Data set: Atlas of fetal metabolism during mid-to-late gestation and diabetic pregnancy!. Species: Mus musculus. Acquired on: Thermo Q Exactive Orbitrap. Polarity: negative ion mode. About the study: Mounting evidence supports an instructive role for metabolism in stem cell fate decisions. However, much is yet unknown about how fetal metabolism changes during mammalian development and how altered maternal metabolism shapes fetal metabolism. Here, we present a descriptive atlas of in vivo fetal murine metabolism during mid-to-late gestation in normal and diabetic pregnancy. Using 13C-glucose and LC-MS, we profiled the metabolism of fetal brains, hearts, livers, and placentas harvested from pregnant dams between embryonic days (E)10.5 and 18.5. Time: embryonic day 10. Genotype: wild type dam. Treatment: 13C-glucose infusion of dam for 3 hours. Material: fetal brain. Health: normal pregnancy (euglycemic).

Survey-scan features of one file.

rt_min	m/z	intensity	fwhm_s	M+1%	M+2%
2.77	151.0499	7.7e4	25	-	-
2.77	161.0807	5.3e4	69	-	-
2.77	144.0652	3.9e4	34	-	-
2.77	152.0340	3.7e4	111	-	-
2.82	194.0117	2.6e5	38	-	-
2.82	138.0547	1.5e5	41	-	-
2.82	122.9660	7.7e4	159	-	-
2.82	147.0650	7.0e4	38	-	-
2.82	182.9737	5.5e4	242	-	-
2.82	124.9901	5.1e4	22	-	-
2.82	188.9383	4.7e4	98	-	-
2.82	127.0389	4.3e4	44	-	-
2.82	272.0182	3.4e4	79	-	-
2.82	191.0912	3.0e4	79	-	-
2.82	155.0085	3.0e4	38	-	-
2.82	156.9419	2.7e4	70	-	-
2.82	312.0104	2.4e4	99	-	-
2.82	162.0183	1.9e4	16	-	-
2.88	189.0756	5.7e4	75	-	-
2.88	137.0342	4.3e4	66	-	-
2.88	121.0561	4.0e4	9	-	-
2.88	177.0216	3.8e4	28	-	-
2.88	211.0367	3.8e4	34	-	-
2.88	287.1283	3.7e4	69	-	-
2.88	165.9962	3.6e4	47	-	-
2.88	160.0966	2.6e4	47	-	-
2.88	204.9124	2.5e4	60	-	-
2.93	121.0470	2.2e5	31	-	-
2.93	172.0967	1.9e5	51	-	-
2.93	85.0281	1.7e5	54	-	-
2.93	199.0600	1.2e5	22	-	-
2.93	155.0700	1.1e5	19	-	-
2.93	136.0140	9.1e4	25	-	-
2.93	153.9802	7.9e4	35	-	-
2.93	119.0702	7.4e4	25	-	-
2.93	151.0056	5.9e4	28	-	-
2.93	154.0623	5.7e4	16	-	-
2.93	182.0085	3.6e4	19	-	-
2.93	201.0868	2.4e4	48	-	-
2.93	186.0759	2.2e4	38	-	-
2.93	204.0868	2.2e4	35	-	-
2.93	116.0420	2.1e4	48	-	-
2.93	348.1292	1.9e4	31	-	-
2.93	392.0309	1.9e4	76	-	-
2.98	290.0625	5.7e4	28	-	-
2.98	162.0296	4.4e4	41	-	-
2.98	263.0434	4.4e4	25	-	-
2.98	397.1718	2.6e4	19	-	-
2.98	152.5334	2.5e4	35	-	-
2.98	168.0571	2.0e4	86	-	-
2.98	155.1065	1.8e4	19	-	-
3.04	227.0664	1.6e5	32	26	15
3.04	192.0325	4.8e4	44	-	-
3.04	255.0874	3.6e4	38	-	-
3.04	220.9352	3.4e4	111	-	-
3.04	292.1396	2.9e4	44	-	-
3.04	281.0884	2.1e4	28	-	-
3.04	151.0153	2.1e4	28	-	-
3.04	168.9982	1.6e4	16	-	-
3.04	89.0504	1.5e4	31	-	-
3.04	221.1813	1.5e4	48	-	-
3.09	133.9904	1.7e5	28	-	-
3.09	164.9851	8.7e4	28	-	-
3.09	158.0447	3.1e4	51	-	-
3.09	186.1489	2.9e4	38	-	-
3.09	390.9683	2.6e4	41	-	-
3.09	283.3921	1.8e4	13	-	-
3.09	262.1443	1.4e4	61	-	-
3.09	228.9309	1.4e4	51	-	-
3.14	136.9978	3.0e5	22	-	-
3.14	138.0182	1.5e5	48	-	-
3.14	204.0655	1.1e5	38	-	-
3.14	183.0303	8.4e4	25	-	-
3.14	182.8993	7.8e4	22	-	-
3.14	197.9622	4.0e4	25	-	-
3.14	445.0773	3.3e4	25	-	-
3.14	185.0285	2.7e4	25	-	-
3.14	184.8953	2.5e4	22	-	-
3.14	166.0456	2.1e4	51	-	-
3.14	145.0129	2.0e4	35	-	-
3.14	266.0099	1.9e4	54	-	-
3.14	162.0218	1.6e4	25	-	-
3.14	242.1754	1.4e4	35	-	-
3.19	182.9547	7.9e4	66	-	-
3.19	168.0652	3.5e4	51	-	-
3.19	184.9511	2.4e4	22	-	-
3.19	156.1017	1.4e4	61	-	-
3.19	250.1441	1.3e4	54	-	-
3.19	197.0810	1.2e4	32	-	-
3.24	194.9049	5.3e4	19	-	-
3.24	207.0652	4.8e4	29	-	-
3.24	163.0703	4.6e4	41	-	-
3.24	446.1768	4.5e4	29	-	-
3.24	182.9957	4.2e4	35	-	-
3.24	136.9900	3.6e4	45	-	-
3.24	223.0750	2.8e4	44	-	-
3.24	136.0390	2.1e4	67	-	-
3.24	704.3917	1.5e4	28	-	-
3.24	224.0670	1.4e4	22	-	-
3.24	268.0705	1.3e4	48	-	-
3.24	206.9489	1.3e4	29	-	-
3.24	239.0916	1.2e4	19	-	-
3.30	154.0132	1.1e5	32	-	-
3.30	436.1133	3.6e4	35	-	-
3.30	254.0795	2.2e4	38	-	-
3.35	281.0984	9.5e4	61	-	-
3.35	177.0756	5.0e4	86	-	-
3.35	266.0889	4.7e4	42	-	-
3.35	182.0448	3.2e4	35	-	-
3.35	218.0916	2.2e4	29	-	-
3.35	186.0394	2.1e4	29	-	-
3.35	111.0498	1.8e4	22	-	-
3.35	198.0761	1.6e4	29	-	-
3.35	256.0586	1.2e4	32	-	-
3.35	197.0436	1.2e4	51	-	-
3.35	107.0489	1.2e4	19	-	-
3.35	72.9683	1.0e4	29	-	-
3.40	183.0282	1.2e5	32	-	-
3.40	437.2129	1.2e5	38	21	-
3.40	142.9972	9.8e4	16	-	-
3.40	179.0339	9.4e4	35	-	-
3.40	218.1886	3.9e4	22	-	-
3.40	166.1101	3.2e4	41	-	-
3.40	163.0169	2.5e4	29	-	-
3.40	165.9981	1.8e4	22	-	-
3.40	195.0323	1.2e4	19	-	-
3.46	392.0678	1.3e5	35	16	-
3.46	240.0846	1.1e5	51	11	-
3.46	212.0013	1.0e5	19	-	-
3.46	132.0111	6.6e4	36	-	-
3.46	139.0135	6.5e4	29	-	-
3.46	400.0533	5.4e4	54	-	-
3.46	262.0665	2.8e4	45	-	-
3.46	252.0869	2.7e4	51	-	-
3.46	128.0088	2.2e4	19	-	-
3.46	140.9767	2.0e4	118	-	-
3.46	456.2342	2.0e4	42	-	-
3.46	451.1720	1.7e4	42	-	-
3.46	171.0764	1.4e4	54	-	-
3.46	297.9165	1.3e4	57	-	-
3.46	223.1079	9.9e3	39	-	-
3.51	90.0174	3.0e5	36	-	-
3.51	322.0762	6.7e4	42	-	-
3.51	198.0034	6.0e4	13	-	-
3.51	429.1899	4.2e4	54	-	-
3.51	290.0287	3.1e4	131	-	-
3.51	200.0016	2.8e4	36	-	-
3.51	259.0138	2.6e4	45	-	-
3.51	180.0289	2.5e4	45	-	-
3.51	114.0184	2.1e4	80	-	-
3.51	166.0598	1.9e4	54	-	-
3.51	399.0569	1.6e4	26	-	-
3.51	358.8795	1.4e4	54	-	-
3.51	127.0135	1.1e4	45	-	-
3.56	221.0293	6.3e4	45	-	-
3.56	298.9128	4.7e4	121	-	-
3.56	336.8976	4.2e4	131	-	-
3.56	218.0180	3.3e4	39	-	-
3.56	165.0292	2.7e4	51	-	-
3.56	215.0664	2.6e4	70	-	-
3.56	153.0180	2.1e4	22	-	-
3.56	327.0615	1.2e4	39	-	-
3.56	242.9606	9.6e3	16	-	-
3.62	73.0281	2.2e5	42	-	-
3.62	88.0390	5.1e4	54	-	-
3.62	165.0546	3.5e4	42	-	-
3.62	462.1905	3.0e4	95	-	-
3.62	218.0694	2.4e4	16	-	-
3.62	180.0404	2.4e4	45	-	-
3.62	257.9240	2.1e4	137	-	-
3.62	470.0078	2.0e4	64	-	-
3.62	256.0932	1.9e4	32	-	-
3.62	321.0800	1.6e4	45	-	-
3.62	145.0597	1.5e4	32	-	-
3.62	159.1015	1.2e4	16	-	-
3.67	198.9532	8.8e4	169	-	-
3.67	124.9995	8.0e4	42	-	-
3.67	153.0292	4.8e4	48	-	-
3.67	407.0141	2.4e4	13	-	-
3.67	133.0596	1.9e4	29	-	-
3.67	250.9778	1.6e4	22	-	-
3.67	134.9596	9.5e3	19	-	-
3.73	164.0011	2.6e5	32	4	-
3.73	379.0146	2.2e5	19	14	-
3.73	161.0079	2.1e5	32	-	-
3.73	71.0124	1.0e5	58	-	-
3.73	110.9743	8.2e4	22	-	-
3.73	408.1138	5.8e4	23	-	-
3.73	180.0325	3.6e4	71	-	-
3.73	184.9534	2.1e4	29	-	-
3.73	275.9345	1.8e4	54	-	-
3.73	411.0408	1.6e4	16	-	-
3.73	422.0728	1.3e4	13	-	-
3.73	127.0499	1.0e4	29	-	-
3.78	356.0285	1.6e5	22	13	12
3.78	210.9851	5.0e4	35	-	-
3.78	208.1179	4.5e4	38	-	-
3.78	400.0908	3.9e4	41	-	-
3.78	370.9542	3.3e4	29	-	-
3.78	218.1857	2.2e4	23	-	-
3.78	301.0718	1.9e4	22	-	-
3.78	202.0712	1.7e4	54	-	-
3.78	371.0375	1.6e4	16	-	-
3.78	178.9928	1.5e4	22	-	-
3.78	328.1064	1.4e4	19	-	-
3.78	199.9528	1.3e4	39	-	-
3.78	226.9532	1.0e4	29	-	-
3.78	123.0550	1.0e4	42	-	-
3.84	112.0502	1.4e5	48	-	-
3.84	182.9348	8.8e4	32	-	-
3.84	182.9880	8.8e4	16	-	-
3.84	385.1278	6.9e4	29	18	-
3.84	276.9309	6.4e4	153	-	-
3.84	175.0601	4.1e4	106	-	-
3.84	184.9322	3.0e4	35	-	-
3.84	187.9988	2.9e4	35	-	-
3.84	362.9686	2.7e4	41	-	-
3.84	166.0401	2.4e4	38	-	-
3.84	298.1053	2.4e4	48	-	-
3.84	218.0660	2.3e4	35	-	-
3.84	170.0195	2.2e4	29	-	-
3.84	410.0412	1.7e4	128	-	-
3.84	86.0233	1.5e4	48	-	-
3.89	258.9204	7.3e4	153	-	-
3.89	193.0810	2.8e4	51	-	-
3.89	103.0274	2.3e4	48	-	-
3.89	109.0393	2.2e4	51	-	-
3.89	197.9567	2.2e4	159	-	-
3.89	377.1048	2.0e4	32	-	-
3.94	142.0496	1.7e5	58	11	-
3.94	339.9822	8.4e4	38	-	-
3.94	173.0442	7.1e4	51	-	-
3.94	174.0547	1.8e4	16	-	-
3.94	417.9595	1.7e4	16	-	-
3.99	139.9975	2.1e5	28	-	-
3.99	190.0709	1.3e5	48	-	-
3.99	235.0715	9.1e4	28	-	-
3.99	182.9555	7.7e4	79	-	-
3.99	79.9555	6.1e4	121	-	-
3.99	103.0501	2.8e4	38	-	-
3.99	72.9917	2.2e4	48	-	-
3.99	368.0283	2.2e4	22	-	-
3.99	259.9200	1.7e4	103	-	-
3.99	166.0095	1.5e4	16	-	-
3.99	344.1459	1.4e4	32	-	-
4.05	196.0274	2.9e5	38	8	5
4.05	182.9911	9.9e4	35	-	-
4.05	92.0416	8.0e4	22	-	-
4.05	179.0104	3.4e4	42	-	-
4.05	100.0027	2.8e4	55	-	-
4.05	182.9961	2.8e4	109	-	-
4.05	148.0601	2.2e4	38	-	-
4.05	107.0595	2.2e4	54	-	-
4.05	351.1316	2.1e4	19	-	-
4.05	274.1114	1.9e4	54	-	-
4.05	248.0533	1.8e4	19	-	-
4.05	410.0865	1.8e4	22	-	-
4.05	178.0431	1.7e4	25	-	-
4.05	126.0183	1.4e4	32	-	-
4.10	82.9527	1.2e5	22	-	-
4.10	338.0361	9.2e4	38	-	-
4.10	182.9714	8.4e4	262	-	-
4.10	181.0260	6.7e4	64	-	-
4.10	147.0438	4.4e4	25	-	-
4.10	158.0809	4.3e4	64	-	-
4.10	256.9188	2.9e4	16	-	-
4.10	351.9820	2.0e4	35	-	-
4.10	353.1143	1.8e4	22	-	-
4.10	305.0871	1.8e4	13	-	-
4.10	163.0387	1.3e4	16	-	-
4.15	92.0559	2.1e5	22	-	-
4.15	183.0415	1.5e5	42	-	-
4.15	215.1279	1.0e5	61	-	-
4.15	150.0216	4.9e4	42	-	-
4.15	182.9299	4.2e4	77	-	-
4.15	84.9498	4.0e4	22	-	-
4.15	296.0992	4.0e4	41	-	-
4.15	110.0233	3.3e4	55	-	-
4.15	199.0378	3.2e4	35	-	-
4.15	179.0579	2.9e4	51	-	-
4.15	375.1584	2.3e4	29	-	-
4.15	334.0259	2.3e4	38	-	-
4.15	350.1084	2.2e4	45	-	-
4.15	103.0663	2.1e4	45	-	-
4.15	174.0395	2.1e4	45	-	-
4.15	135.0288	2.1e4	74	-	-
4.15	164.1261	2.0e4	16	-	-
4.15	355.0150	2.0e4	25	-	-
4.15	408.1397	1.7e4	12	-	-
4.15	230.9853	1.7e4	70	-	-
4.15	178.0799	1.6e4	16	-	-
4.15	244.1182	1.4e4	38	-	-
4.15	254.1027	1.3e4	32	-	-
4.20	239.0391	1.5e5	32	-	-
4.20	245.0771	8.1e4	35	-	-
4.20	201.0565	5.0e4	35	-	-
4.20	92.0381	4.6e4	22	-	-
4.20	411.0887	4.0e4	51	-	-
4.20	216.0867	2.7e4	68	-	-
4.20	261.0212	2.7e4	22	-	-
4.20	182.9796	2.6e4	67	-	-
4.20	133.0300	2.5e4	32	-	-
4.20	137.0261	2.4e4	223	-	-
4.20	300.1235	2.4e4	54	-	-
4.20	89.0411	2.3e4	105	-	-
4.20	199.9985	2.1e4	32	-	-
4.20	300.1445	1.9e4	13	-	-
4.20	249.1489	1.8e4	220	-	-
4.20	182.9763	1.8e4	73	-	-
4.25	189.0476	2.4e5	26	-	-
4.25	193.0610	1.3e5	29	-	-
4.25	250.0360	1.1e5	188	-	-
4.25	182.9550	7.9e4	58	-	-
4.25	188.0508	5.6e4	26	-	-
4.25	115.0192	5.1e4	29	-	-
4.25	182.9322	4.7e4	19	-	-
4.25	377.1413	4.4e4	159	-	-
4.25	238.0428	3.4e4	36	-	-
4.25	232.0865	3.3e4	19	-	-
4.25	137.0230	3.1e4	39	-	-
4.25	94.9892	2.7e4	71	-	-
4.25	243.0614	2.6e4	35	-	-
4.25	166.0648	2.3e4	141	-	-
4.31	92.0100	2.3e5	32	-	-
4.31	189.0542	2.0e5	29	16	64
4.31	206.0457	1.3e5	188	-	-
4.31	233.0829	1.0e5	26	-	-
4.31	359.1239	8.7e4	48	24	-
4.31	92.0453	8.5e4	26	-	-
4.31	164.0340	5.2e4	45	-	-
4.31	317.0163	4.5e4	32	-	-
4.31	192.0647	3.4e4	29	-	-
4.31	236.0929	3.2e4	26	-	-
4.31	126.0295	3.1e4	29	-	-
4.31	88.9525	2.5e4	19	-	-
4.31	89.0677	2.4e4	23	-	-
4.31	138.9401	2.2e4	118	-	-
4.31	194.9388	2.1e4	128	-	-
4.31	260.1286	2.0e4	138	-	-
4.31	162.0759	1.9e4	33	-	-
4.31	89.0070	1.7e4	29	-	-
4.31	136.9900	1.6e4	20	-	-
4.31	265.1474	1.5e4	23	-	-
4.36	92.0433	2.4e5	23	-	-
4.36	288.9853	2.2e5	32	11	8
4.36	89.0296	1.5e5	36	-	-
4.36	89.0186	1.5e5	29	-	-
4.36	270.9749	1.2e5	32	-	-
4.36	90.0173	1.2e5	20	-	-
4.36	90.0035	9.3e4	29	-	-
4.36	291.9955	7.6e4	32	-	-
4.36	287.9891	6.6e4	29	-	-
4.36	222.0148	5.7e4	32	-	-
4.36	149.0545	4.4e4	29	-	-
4.36	363.0807	4.0e4	32	-	-
4.36	288.0575	2.4e4	83	-	-
4.36	290.9991	2.2e4	23	-	-
4.36	298.9888	2.0e4	26	-	-
4.36	175.0234	1.3e4	33	-	-
4.42	89.0113	1.9e5	32	-	-
4.42	221.0113	1.6e5	39	-	-
4.42	89.0270	1.5e5	29	-	-
4.42	162.0217	1.0e5	32	-	-
4.42	172.0603	1.0e5	36	-	-
4.42	224.0213	8.6e4	36	-	-
4.42	232.9237	4.2e4	42	-	-
4.42	173.9563	4.0e4	48	-	-
4.42	273.9849	3.7e4	29	-	-
4.42	269.9785	3.4e4	29	-	-
4.42	192.9970	3.3e4	32	-	-
4.42	166.1103	2.9e4	156	-	-
4.42	223.0181	2.4e4	32	-	-
4.42	237.0865	2.4e4	23	-	-
4.42	382.0524	2.2e4	26	-	-
4.42	365.0871	2.1e4	36	-	-
4.42	231.1229	2.0e4	51	-	-
4.42	177.0214	1.7e4	20	-	-
4.42	151.0386	1.3e4	29	-	-
4.42	140.9642	1.3e4	45	-	-
4.47	92.0569	2.3e5	29	-	-
4.47	170.9956	2.2e5	164	-	-
4.47	89.0344	1.6e5	16	-	-
4.47	226.0824	1.1e5	26	-	-
4.47	183.0296	9.7e4	26	-	-
4.47	304.0518	9.2e4	23	-	-
4.47	130.1250	6.6e4	26	-	-
4.47	154.9459	5.4e4	39	-	-
4.47	223.0385	5.1e4	29	-	-
4.47	366.9624	3.7e4	26	-	-
4.47	130.0900	3.3e4	32	-	-
4.47	78.9940	3.2e4	26	-	-
4.47	208.9336	3.1e4	23	-	-
4.47	289.9860	2.7e4	26	-	-
4.47	166.1094	2.6e4	61	-	-
4.47	213.1123	2.5e4	51	-	-
4.47	251.0587	2.4e4	45	-	-
4.47	94.9913	2.3e4	100	-	-
4.47	145.0129	2.3e4	42	-	-
4.47	169.0857	2.2e4	42	-	-
4.47	125.0229	2.0e4	33	-	-
